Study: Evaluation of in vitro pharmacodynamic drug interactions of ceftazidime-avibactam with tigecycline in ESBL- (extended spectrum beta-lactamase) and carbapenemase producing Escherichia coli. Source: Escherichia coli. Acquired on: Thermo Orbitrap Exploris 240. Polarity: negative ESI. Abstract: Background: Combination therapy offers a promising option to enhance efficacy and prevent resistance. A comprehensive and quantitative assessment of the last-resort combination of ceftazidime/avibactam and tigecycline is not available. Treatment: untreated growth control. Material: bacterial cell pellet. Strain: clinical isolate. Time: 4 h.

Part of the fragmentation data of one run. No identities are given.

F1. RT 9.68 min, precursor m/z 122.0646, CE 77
- Large (over 25%): 61.989, 76.032, 122.065
- Small (up to 25%): 45.998, 94.030, 107.885

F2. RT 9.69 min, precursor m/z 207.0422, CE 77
- Large (over 25%): 61.989
- Small (up to 25%): 75.937, 89.109, 98.057, 122.065, 180.944, 182.968

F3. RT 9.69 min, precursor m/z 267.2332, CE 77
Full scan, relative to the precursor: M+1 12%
- Large (over 25%): 267.233
- Small (up to 25%): 125.664

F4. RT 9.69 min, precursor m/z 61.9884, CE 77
- Large (over 25%): 61.988
- Small (up to 25%): 45.994

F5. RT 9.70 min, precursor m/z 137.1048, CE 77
- Large (over 25%): 137.105
- Small (up to 25%): 76.971, 82.110

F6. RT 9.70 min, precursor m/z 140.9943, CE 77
- Large (over 25%): 59.014

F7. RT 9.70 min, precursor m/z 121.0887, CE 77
- Large (over 25%): 121.089
- Small (up to 25%): 40.931, 60.997

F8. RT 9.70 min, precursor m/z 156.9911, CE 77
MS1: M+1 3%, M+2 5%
- Large (over 25%): 59.014
- Small (up to 25%): 112.923

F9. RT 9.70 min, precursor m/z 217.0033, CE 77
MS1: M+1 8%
- Large (over 25%): 59.014, 174.993
- Small (up to 25%): 80.081, 217.005

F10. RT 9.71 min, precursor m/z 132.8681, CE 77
- Large (over 25%): 132.868
- Small (up to 25%): 41.454, 63.034, 69.565, 75.043

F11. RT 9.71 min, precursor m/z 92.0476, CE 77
- Large (over 25%): 92.048
- Small (up to 25%): 44.947, 65.015

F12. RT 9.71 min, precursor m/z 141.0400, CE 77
- Large (over 25%): 59.014

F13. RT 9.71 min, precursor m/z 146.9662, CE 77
- Large (over 25%): 61.988
- Small (up to 25%): 45.994

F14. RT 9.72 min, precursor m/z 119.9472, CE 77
- Large (over 25%): 61.988
- Small (up to 25%): 41.940, 45.994, 80.962

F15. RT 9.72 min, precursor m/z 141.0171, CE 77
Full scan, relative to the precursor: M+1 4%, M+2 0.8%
- Large (over 25%): 59.014

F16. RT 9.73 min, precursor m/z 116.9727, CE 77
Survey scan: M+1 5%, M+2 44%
- Large (over 25%): 48.995, 59.014, 99.926

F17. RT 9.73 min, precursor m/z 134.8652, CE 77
- Large (over 25%): 134.866
- Small (up to 25%): 93.342, 99.013

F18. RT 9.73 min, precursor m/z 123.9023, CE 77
- Large (over 25%): 123.902
- Small (up to 25%): 41.014, 60.059, 79.895

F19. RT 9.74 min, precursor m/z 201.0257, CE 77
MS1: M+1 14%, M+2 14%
- Large (over 25%): 59.014
- Small (up to 25%): 123.926, 157.036, 201.027

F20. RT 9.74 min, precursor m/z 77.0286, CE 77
- Large (over 25%): 77.029
- Small (up to 25%): 43.520, 57.271, 62.267

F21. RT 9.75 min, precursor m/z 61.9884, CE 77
- Large (over 25%): 61.988
- Small (up to 25%): 45.994

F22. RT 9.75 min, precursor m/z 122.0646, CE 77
- Large (over 25%): 61.988, 76.032
- Small (up to 25%): 41.996, 68.074, 122.064

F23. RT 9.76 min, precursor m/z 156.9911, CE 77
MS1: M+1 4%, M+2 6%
- Large (over 25%): 59.014
- Small (up to 25%): 41.085, 81.593, 136.340

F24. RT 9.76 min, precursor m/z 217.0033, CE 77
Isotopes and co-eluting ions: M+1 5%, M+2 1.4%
- Large (over 25%): 59.014, 174.993
- Small (up to 25%): 65.096, 217.004

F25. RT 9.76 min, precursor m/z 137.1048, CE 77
- Large (over 25%): 137.105
- Small (up to 25%): 50.388, 83.308, 94.719

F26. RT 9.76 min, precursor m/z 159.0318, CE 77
- Large (over 25%): 59.014, 77.029, 116.929
- Small (up to 25%): 99.926, 114.921, 114.950

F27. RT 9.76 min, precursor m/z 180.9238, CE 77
- Large (over 25%): 42.190, 64.530, 83.025, 149.386

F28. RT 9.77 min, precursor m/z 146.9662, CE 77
- Large (over 25%): 61.988
- Small (up to 25%): 45.994

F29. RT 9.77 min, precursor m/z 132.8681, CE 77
- Large (over 25%): 132.868
- Small (up to 25%): 42.995, 105.716

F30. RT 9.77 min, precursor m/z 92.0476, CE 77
- Large (over 25%): 92.048
- Small (up to 25%): 54.059, 65.015, 67.998
